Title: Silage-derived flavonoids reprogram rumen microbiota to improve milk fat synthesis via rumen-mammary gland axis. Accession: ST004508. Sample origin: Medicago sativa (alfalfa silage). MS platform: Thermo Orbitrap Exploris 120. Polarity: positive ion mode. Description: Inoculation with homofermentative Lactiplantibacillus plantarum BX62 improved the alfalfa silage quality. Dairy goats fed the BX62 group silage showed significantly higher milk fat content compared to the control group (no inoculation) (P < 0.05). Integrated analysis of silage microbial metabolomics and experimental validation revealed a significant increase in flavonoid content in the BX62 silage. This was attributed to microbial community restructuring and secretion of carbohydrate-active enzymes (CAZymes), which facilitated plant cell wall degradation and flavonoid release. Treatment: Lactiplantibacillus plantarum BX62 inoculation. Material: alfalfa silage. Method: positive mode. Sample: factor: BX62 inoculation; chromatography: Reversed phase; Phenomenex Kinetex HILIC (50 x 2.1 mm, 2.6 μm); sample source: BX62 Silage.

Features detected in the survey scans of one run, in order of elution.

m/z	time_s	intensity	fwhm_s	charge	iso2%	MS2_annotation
84.0806	4	1.3e7	2	-	-	C5H10N+
84.0806	5	1.3e7	2	-	-	C5H10N+
84.0806	5	1.4e7	1	-	-	C5H10N+
84.0807	7	1.3e7	2	-	-	C5H10N+
84.0806	11	1.3e7	4	-	-	C5H10N+
84.0806	13	1.4e7	8	-	-	C5H10N+
101.0081	18	2.5e7	2	-	-
82.5369	18	3.9e7	1	-	-
81.5204	18	2.5e7	1	-	-
98.9751	18	2.4e7	1	-	-
73.5317	19	3.8e8	1	-	-
82.0136	19	8.8e7	1	-	-
74.5304	19	5.6e7	1	-	-
143.0188	19	5.1e7	2	1	-
201.0970	19	3.5e7	3	1	14
82.5369	19	2.3e8	2	1	-
124.0241	19	2.2e8	2	1	14
184.0815	19	2.1e8	3	1	14
203.0763	19	1.7e8	3	1	14
161.0656	19	1.5e8	3	-	-
142.0348	19	1.4e8	3	1	14
203.1125	19	1.2e8	3	1	15
143.0551	19	1.2e8	3	1	14
101.0081	19	1.2e8	3	1	14
119.0188	19	7.6e7	3	1	14
165.0506	19	7.0e7	3	1	14
161.0293	19	7.0e7	3	-	-
70.0125	19	4.4e7	2	-	-
71.0290	19	3.5e7	1	-	-
100.0241	19	3.2e7	1	1	16
125.0250	19	2.7e7	3	1	-
163.0632	19	2.1e7	3	1	-
162.0659	19	1.5e7	3	1	11
144.0559	19	1.5e7	3	1	6
221.0867	19	1.2e7	2	1	16
163.0268	19	1.1e7	3	1	-
184.0453	19	1.3e8	3	1	15
261.0303	19	7.6e7	2	1	27
303.0773	19	6.8e7	2	1	28
243.0197	19	6.6e7	2	1	26
266.0357	19	3.3e7	2	-	-
325.0103	19	3.0e7	2	-	-
345.1242	19	1.9e7	2	1	26
326.0114	19	1.5e7	2	-	-
467.0221	19	1.4e7	2	-	-
326.0932	19	1.3e7	2	1	28
327.0073	19	1.3e7	2	1	13
267.0368	19	1.1e7	2	-	-
285.0666	20	5.5e7	2	1	26
143.0188	20	5.2e7	1	1	13
123.0402	20	4.5e7	2	1	14
83.5356	20	3.5e7	2	-	-
98.9752	20	3.1e7	2	1	-
140.0017	20	2.8e7	3	1	-
258.9973	20	2.7e7	2	1	14
83.0373	20	2.6e7	2	-	-
284.0463	20	2.5e7	2	1	27
240.9867	20	1.7e7	2	1	12
94.0449	20	1.6e7	3	-	-
159.0327	20	1.6e7	3	1	-
225.0089	20	1.4e7	2	1	26
82.9975	20	1.4e7	3	1	14
158.9963	20	1.3e7	3	1	-
83.0385	20	1.1e7	2	-	-
97.9911	20	1.1e7	2	-	-
73.5317	20	6.3e8	1	1	-
74.5305	20	9.6e7	2	-	-
74.0323	20	7.3e7	3	-	-
81.5205	20	4.1e7	2	-	-
83.0144	20	1.7e7	2	-	-
84.0111	20	1.7e7	3	-	-
73.5317	21	5.7e8	1	1	-
147.1127	21	6.9e7	2	1	-
133.0971	21	2.6e7	2	1	-
216.0353	21	1.1e7	1	-	-
130.0862	21	1.1e7	2	1	-	C6H12NO2+
233.0502	21	1.3e7	1	-	-
104.0706	21	3.8e7	2	-	-
112.8957	21	1.8e7	2	-	-
219.0265	21	1.2e7	3	1	7
136.9401	22	1.1e7	2	-	-
221.1859	22	3.4e7	2	1	-
208.9725	22	3.2e7	2	1	15
226.9719	22	2.4e7	2	1	16
171.0166	22	1.2e7	3	1	7
105.1102	22	1.2e7	1	-	-
87.0439	22	1.2e7	2	-	-
165.9666	22	1.0e7	2	-	-
142.0265	22	2.1e7	2	1	8
166.9506	22	1.9e7	2	-	-
185.9982	22	1.0e7	2	-	-
233.0421	23	1.7e8	3	1	7
156.0420	23	9.1e7	3	1	7
212.1127	23	1.9e7	3	1	-	C7H18NO6+
191.9822	23	1.6e7	1	-	-
249.0369	23	1.1e7	3	-	-
198.0525	23	1.0e7	2	-	-
104.1068	23	3.1e8	2	1	-
154.0263	23	3.8e7	3	1	7
176.0107	23	3.6e7	2	1	7
182.0574	24	2.4e9	2	1	7
247.2013	24	3.3e8	5	1	1
104.0705	24	9.5e7	2	-	-
299.1365	24	4.5e7	2	1	7
198.0609	24	2.4e7	2	1	22
325.1520	24	6.3e8	2	1	7	C14H26KN2O4+
196.0732	24	1.8e8	2	1	7
226.0922	24	4.3e7	2	1	16
277.0766	24	2.6e7	3	1	12
72.0807	24	2.5e7	1	-	-
175.0449	24	2.3e7	2	1	18
200.0765	24	1.9e7	2	1	16
166.0836	24	1.5e7	2	-	-
309.1783	24	1.3e7	2	1	-
184.0814	24	1.1e7	2	-	-
144.1017	24	1.2e9	3	1	-
287.1963	24	1.6e8	4	1	1	C14H27N2O4+
339.1678	24	7.7e7	2	1	6
242.0698	24	2.2e7	2	1	-
159.0500	24	1.7e7	2	-	-
272.0803	24	1.1e7	2	-	-
289.2120	24	1.1e7	2	1	-
173.0292	24	1.0e7	2	-	-
158.1173	25	1.7e8	3	1	-
104.0705	25	1.3e8	2	1	-
86.0962	25	8.5e7	1	-	-
189.0068	25	1.4e7	2	-	-
118.0861	25	2.4e8	3	1	-
116.0704	25	2.1e8	7	1	-
72.0807	25	7.7e7	2	1	-
261.2170	25	7.3e7	3	1	-
130.0862	25	4.0e7	3	1	-	C6H12NO2+
87.0438	25	3.2e7	7	1	-
213.1231	25	1.5e7	6	1	-
175.0275	25	1.4e7	2	-	-
70.0651	25	1.3e7	7	-	-
214.0922	25	1.1e7	3	-	-	C6H16NO7+
86.0962	25	4.3e8	1	-	-
301.2119	25	3.6e7	4	1	-
133.0968	25	1.8e7	11	-	-
138.0548	25	1.5e7	7	1	-
307.1321	25	1.4e7	6	-	-
217.1181	25	1.3e7	3	1	-	C9H17N2O4+
260.0802	25	1.1e7	2	1	-
230.0697	25	1.1e7	2	-	-
147.1126	26	4.9e7	3	1	-
150.0581	26	4.7e7	3	1	35
190.0123	26	3.6e7	4	1	8
175.0014	26	1.7e7	3	-	-
182.0807	26	6.6e7	6	1	-	Tyrosine, C9H11NO3 [M+H]+
156.0765	26	2.9e7	12	-	-	C6H10N3O2+
432.2378	26	1.6e7	2	1	-
416.2604	26	1.0e7	2	1	15
132.1016	26	1.7e9	4	1	-	C6H14NO2+
419.1698	26	2.7e7	2	1	-
189.1231	26	1.3e7	3	1	-
270.1445	26	1.3e7	3	1	-
217.0554	26	1.0e7	4	-	-
288.0751	27	3.4e7	3	1	-
403.1922	27	2.3e7	2	1	16
272.0976	27	1.3e7	3	1	15
86.0962	27	4.8e8	3	1	-
275.0071	27	2.2e7	2	1	-
259.0295	27	1.3e7	2	1	17
358.1969	27	1.1e7	2	1	-
229.1543	27	9.6e7	3	1	-
265.0582	27	1.2e7	2	1	-
120.0654	27	1.0e7	12	-	-
104.0704	28	1.0e8	6	-	-
81.5204	28	3.4e7	3	-	-
90.0547	28	1.6e7	13	-	-
215.1387	28	1.7e8	4	1	1
253.0946	28	2.4e7	3	1	7
121.0646	29	2.4e8	7	1	-	C8H9O+
138.0911	29	1.4e8	7	1	-	C8H12NO+
166.0859	29	7.9e7	1	-	-	C9H12NO2+
82.5369	30	1.7e7	6	-	-
73.5317	30	3.9e7	7	-	-
136.0616	31	1.6e8	4	1	-
81.5204	31	7.5e7	3	-	-
204.0419	31	2.2e7	5	-	-
90.5256	31	2.1e7	8	-	-
312.1916	31	1.4e7	4	1	-	Val-pro-pro, C15H25N3O4 [M+H]+
500.2068	31	1.1e7	3	1	-
335.1275	31	1.0e7	4	1	-
70.0125	31	4.1e7	8	-	-
534.1909	31	1.1e7	4	1	-
294.0648	32	1.2e7	5	1	-
322.0596	32	2.1e7	5	1	-
81.5203	34	6.2e7	2	-	-
140.0017	34	1.9e7	7	-	-
81.5204	35	6.1e7	2	-	-
369.1115	37	2.2e7	2	1	-
264.0540	37	1.6e7	4	-	-
166.0857	37	2.8e9	3	1	-
120.0805	37	4.2e8	3	1	-
215.1386	37	3.4e8	2	1	1
229.1543	37	2.0e8	3	1	1
534.1905	37	7.2e7	2	1	6
204.0417	37	2.7e7	2	1	8
392.1812	37	2.7e7	2	1	-
518.2130	37	2.6e7	2	1	15
103.0540	37	2.6e7	3	1	-
231.1699	37	2.3e7	4	1	-
237.1206	37	1.9e7	2	1	-
270.1444	37	1.9e7	3	1	-
131.0489	37	1.6e7	3	1	-
314.1705	37	1.4e7	2	1	21
221.0918	37	1.3e7	4	1	-
253.0945	37	1.2e7	2	1	-
149.0595	37	1.2e7	3	1	-
203.0812	37	1.0e7	4	1	-
122.0962	38	7.4e7	3	1	-	C8H12N+
105.0696	38	6.1e7	3	1	-
188.0679	38	3.3e7	3	1	-
342.2018	38	2.5e7	2	1	-	C16H28N3O5+
331.1648	38	2.4e7	2	1	-
252.1088	38	2.1e7	3	1	5	C10H14N5O3+
237.0867	38	1.9e7	4	1	-	C11H13N2O4+
312.1916	39	2.9e7	4	1	-	Val-pro-pro, C15H25N3O4 [M+H]+
208.1001	39	1.0e7	3	-	-	C8H18NO3S+
104.0705	39	2.8e7	12	-	-
298.1284	39	1.4e7	4	1	-	C14H20NO6+
189.1595	40	2.2e7	38	-	-	Nepsilon,nepsilon,nepsilon-trimethyllysine, C9H20N2O2 [M+H]+
84.0806	41	1.8e7	12	-	-	C5H10N+
72.0807	42	1.3e7	22	1	-
84.0807	43	1.8e7	2	-	-
220.1180	44	1.6e7	11	1	15	C9H17NO5 [M+H]+
84.0807	44	1.9e7	2	-	-	C5H10N+
81.5205	45	1.9e7	6	-	-
326.2073	46	3.1e7	33	1	2
84.0807	50	2.1e7	4	-	-	C5H10N+
81.5204	51	1.4e7	6	-	-
84.0806	51	2.2e7	19	-	-	C5H10N+
245.0994	51	1.6e7	6	1	-
86.0963	56	2.6e7	3	-	-
116.0704	56	1.7e7	2	-	-	C5H10NO2+
86.0963	57	2.0e7	5	-	-
189.0736	60	1.4e8	13	1	-
170.0599	60	1.7e7	13	-	-	C11H8NO+
205.0968	60	6.9e8	14	1	1
227.0789	60	4.7e7	13	1	1
188.0702	61	1.1e9	13	-	-
409.1868	61	4.2e7	11	1	-	C22H25N4O4+
146.0599	61	2.3e7	13	-	-
86.0963	66	1.9e7	5	-	-
127.0389	66	2.8e7	12	1	-	C6H7O3+
200.0472	66	1.5e7	14	1	36
86.0963	67	1.8e7	7	-	-
116.0705	67	1.6e7	17	-	-	C5H10NO2+
84.0807	70	1.8e7	2	-	-	C5H10N+
84.0807	73	1.9e7	2	-	-	C5H10N+
84.0807	74	1.7e7	4	-	-	C5H10N+
116.0706	81	1.1e7	2	-	-	C5H10NO2+
86.0964	84	1.4e7	5	-	-
116.0706	84	1.0e7	4	-	-	C5H10NO2+
84.0807	85	1.6e7	4	-	-	C5H10N+
84.0807	89	1.6e7	4	-	-	C5H10N+
84.0807	92	1.5e7	3	-	-	C5H10N+
84.0807	96	1.6e7	3	-	-	C5H10N+
84.0806	110	1.4e7	2	-	-	C5H10N+
84.0807	114	1.5e7	4	-	-	C5H10N+
84.0807	118	1.5e7	2	-	-	C5H10N+
84.0807	124	1.6e7	6	-	-	C5H10N+
84.0807	127	1.7e7	3	-	-	C5H10N+
155.9742	131	2.5e7	108	1	-
222.1158	134	4.7e7	12	1	4	C9H20NO3S+
84.0807	134	2.3e7	5	-	-
84.0807	137	2.5e7	2	-	-
305.1573	138	3.4e7	4	1	2
283.1752	138	1.7e7	5	1	2
300.2019	138	1.3e7	5	1	3	C12H26O7 [M+NH4]+
393.1659	143	1.6e7	4	1	4
80.0494	145	1.2e7	7	-	-
395.1451	145	1.1e7	5	1	3
217.0971	146	6.2e7	6	1	1
349.1832	147	9.1e7	3	1	3
344.2279	147	8.2e7	3	1	2	C14H30O8 [M+NH4]+
327.2013	147	3.6e7	3	1	2
365.1573	147	3.4e7	3	1	7
84.0807	147	4.1e7	11	-	-	C5H10N+
81.5205	147	1.1e7	63	-	-
225.1505	148	2.5e7	5	1	-
321.1445	149	1.2e7	7	1	3	C16H21N2O5+
231.1128	150	1.3e7	4	1	-
388.2542	151	1.2e8	3	1	3	C16H34O9 [M+NH4]+
393.2095	151	9.2e7	3	1	3
409.1836	151	4.0e7	3	1	6
371.2277	151	3.3e7	3	1	3	C16H35O9+
188.0705	151	2.2e7	13	1	-
261.0870	151	1.9e7	12	1	2
367.1501	154	2.9e7	4	1	3	C17H23N2O7+
335.1239	154	1.7e7	4	1	-	C16H19N2O6+
389.1321	154	1.2e7	4	1	3	C17H22N2NaO7+
432.2804	155	1.2e8	3	1	4
437.2358	155	8.2e7	3	1	3
453.2099	155	4.0e7	3	1	7
415.2540	155	2.9e7	3	1	5
243.1339	155	2.1e7	10	1	-	C11H19N2O4+
279.1703	157	2.8e7	5	1	-	H-Leu-Phe-OH, C15H22N2O3 [M+H]+
476.3067	157	8.8e7	3	1	5
481.2620	157	6.1e7	3	1	4
497.2361	157	3.2e7	3	1	9
459.2803	157	2.2e7	3	1	5
84.0806	158	5.4e7	2	-	-	C5H10N+
360.1918	158	8.2e7	4	1	3
333.1669	159	2.2e7	7	1	-
520.3330	160	5.8e7	3	1	5	undecaethylene glycol, C22H46O12 [M+NH4]+
525.2883	160	3.9e7	3	1	5
377.1457	160	3.1e7	3	1	-	Riboflavin, C17H20N4O6 [M+H]+
541.2624	160	2.0e7	3	1	8
503.3066	160	1.4e7	3	1	6
277.1046	160	3.7e7	3	1	-
543.2413	161	3.6e7	3	1	5	C24H40NaO12+
538.2861	161	3.2e7	3	1	6	C24H44NO12+
564.3594	162	3.7e7	3	1	6	dodecaethylene glycol, C24H50O13 [M+NH4]+
252.0866	162	3.6e7	11	1	2
399.2028	162	3.5e7	4	1	-	C21H27N4O4+
274.0686	162	3.2e7	8	1	-
569.3148	162	2.6e7	3	1	5
206.0811	162	1.5e7	7	1	-	C11H12NO3+
585.2889	162	1.3e7	3	1	10
80.0494	163	1.6e7	30	-	-
409.1835	163	1.5e7	3	1	-
189.1273	163	1.3e7	3	1	-
84.0807	164	5.5e7	2	-	-
209.1536	164	4.9e7	4	1	1	C13H21O2+
608.3859	164	1.9e7	3	1	7	HO-PEG13-OH, C26H54O14 [M+NH4]+
220.1696	164	1.5e7	5	1	-	C14H22NO+
595.1665	164	1.5e7	3	1	7	C27H31O15+
613.3413	164	1.2e7	3	1	7
232.1179	164	3.8e7	9	1	1
254.0999	164	3.7e7	8	1	-
422.1958	165	1.1e8	5	1	3
211.1441	167	1.6e7	3	1	-
209.1172	167	1.5e7	4	1	-
265.1422	167	1.1e7	4	1	-
236.1506	168	4.0e7	3	1	-
84.0807	168	5.8e7	4	-	-	C5H10N+
565.1558	168	3.3e7	3	1	7	Isoschaftoside, C26H28O14 [M+H]+
249.1098	168	2.0e7	5	1	-
227.1276	168	1.6e7	3	1	-	C12H19O4+
84.0807	170	5.7e7	3	-	-	C5H10N+
204.1230	171	3.7e7	5	1	-	C9H18NO4+
226.1050	171	2.7e7	5	1	-	C9H17NNaO4+
266.1024	171	2.3e7	5	1	-
288.0844	171	1.6e7	5	1	-
449.1083	171	1.5e7	3	1	4
301.1260	172	1.1e7	3	1	-
227.0915	172	1.1e7	3	1	-
249.0734	172	1.1e7	3	1	-
681.2775	173	1.2e7	3	1	10
84.0806	174	6.2e7	3	-	-	C5H10N+
137.0597	174	1.8e7	3	1	-	C8H9O2+
399.1417	174	3.3e7	3	1	-
535.1452	174	1.9e7	3	1	6
352.1790	174	1.3e7	4	1	4	C15H30NO6S+
341.1385	174	1.3e7	4	1	-	C20H21O5+
207.1379	175	1.9e7	5	1	-
189.1273	175	2.3e7	3	1	-
197.1171	175	2.0e7	3	1	-	C11H17O3+
225.1485	175	1.1e7	3	1	-	C13H21O3+
413.1208	176	3.1e7	3	1	-
373.1282	176	1.5e7	4	1	-
264.1263	176	2.0e7	3	1	5
399.2024	177	2.2e8	3	1	3
238.1072	178	3.9e7	4	1	-
260.0892	178	1.7e7	4	1	-
291.0974	178	7.2e7	6	1	2
313.0794	178	3.3e7	6	1	2
245.0919	178	1.2e7	6	1	-	C13H13N2O3+
266.1419	179	1.6e7	3	1	5	C11H24NO4S+
218.2112	179	2.8e8	4	1	1
84.0806	179	7.9e7	9	-	-	C5H10N+
271.1514	179	4.9e7	4	1	2
213.1484	179	1.5e7	4	1	-
249.1695	179	1.4e7	3	1	-
80.0494	180	1.6e7	19	-	-
429.1518	180	3.2e7	3	1	-
366.2134	180	1.8e7	3	1	-	C17H28N5O4+
209.1534	180	7.0e7	5	1	1
209.0807	180	1.8e7	3	1	-
262.2374	181	1.2e8	3	1	1
174.1850	181	2.7e7	3	1	-
191.1428	181	2.0e7	5	1	-
295.1878	182	2.3e7	7	1	-
306.2637	182	2.2e7	3	1	-
197.1170	183	6.6e7	3	1	-	Loliolide, C11H16O3 [M+H]+
179.1064	183	1.0e7	3	1	-	C11H15O2+
84.0806	184	7.9e7	5	-	-	C5H10N+
364.1979	186	1.1e7	5	1	-
507.1135	187	2.6e7	3	1	5
327.1589	188	1.3e7	3	1	-	C20H23O4+
219.1015	188	3.0e7	3	1	-
385.2198	189	1.8e7	6	1	3
341.1383	189	1.6e7	6	1	-	C20H21O5+
309.2060	189	1.1e7	6	1	-
248.1314	190	7.1e7	3	1	5	C11H22NO3S+
253.1417	190	2.4e7	5	1	-
195.1378	190	1.4e7	3	1	-	C12H19O2+
